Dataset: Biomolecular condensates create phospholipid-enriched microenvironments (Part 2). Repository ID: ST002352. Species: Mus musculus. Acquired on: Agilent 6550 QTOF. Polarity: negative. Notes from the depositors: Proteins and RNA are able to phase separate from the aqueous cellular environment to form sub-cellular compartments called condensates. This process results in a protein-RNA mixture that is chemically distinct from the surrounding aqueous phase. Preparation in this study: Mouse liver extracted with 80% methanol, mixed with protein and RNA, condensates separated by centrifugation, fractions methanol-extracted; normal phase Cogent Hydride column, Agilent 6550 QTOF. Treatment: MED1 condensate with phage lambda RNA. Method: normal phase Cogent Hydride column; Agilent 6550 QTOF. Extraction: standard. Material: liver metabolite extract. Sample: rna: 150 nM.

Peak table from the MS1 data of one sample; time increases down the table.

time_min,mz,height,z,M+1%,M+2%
2.93,495.015,1.1e4,-,-,-
2.95,125.001,2.5e4,-,-,-
2.95,337.005,1.3e4,-,-,-
2.95,325.001,1.1e4,-,-,-
2.96,361.019,1.7e4,-,-,-
2.96,311.169,1.4e4,-,-,-
2.96,313.004,1.3e4,-,-,-
2.96,587.016,1.3e4,-,-,-
2.98,278.005,1.8e4,-,-,-
2.98,449.098,1.3e4,-,-,-
3.00,435.002,1.6e4,-,-,-
3.01,356.992,2.0e4,-,-,-
3.01,491.019,1.4e4,-,-,-
3.03,357.097,2.2e4,-,-,-
3.03,274.996,1.5e4,-,-,-
3.05,185.010,3.5e4,-,-,-
3.05,387.026,3.0e4,-,-,-
3.05,44.997,1.9e4,-,-,-
3.06,186.046,3.0e4,-,-,-
3.06,254.999,1.9e4,-,-,-
3.08,390.020,1.5e4,-,-,-
3.10,287.993,3.5e4,-,-,-
3.10,262.993,2.8e4,-,-,-
3.10,115.944,2.6e4,-,-,-
3.11,271.985,2.3e4,-,-,-
3.11,503.091,2.0e4,-,-,-
3.13,184.995,3.7e4,-,-,-
3.13,269.984,3.0e4,-,-,-
3.13,192.912,1.8e4,-,-,-
3.13,331.017,1.8e4,-,-,-
3.15,468.996,2.5e4,-,-,-
3.15,196.905,2.4e4,-,-,-
3.20,260.023,3.0e4,-,-,-
3.21,119.035,1.9e4,-,-,-
3.23,149.046,4.0e4,-,-,-
3.25,334.051,2.2e4,-,-,-
3.26,199.038,3.0e4,-,-,-
3.28,191.015,2.0e4,-,-,-
3.29,290.018,4.3e4,-,-,-
3.29,238.979,1.8e4,-,-,-
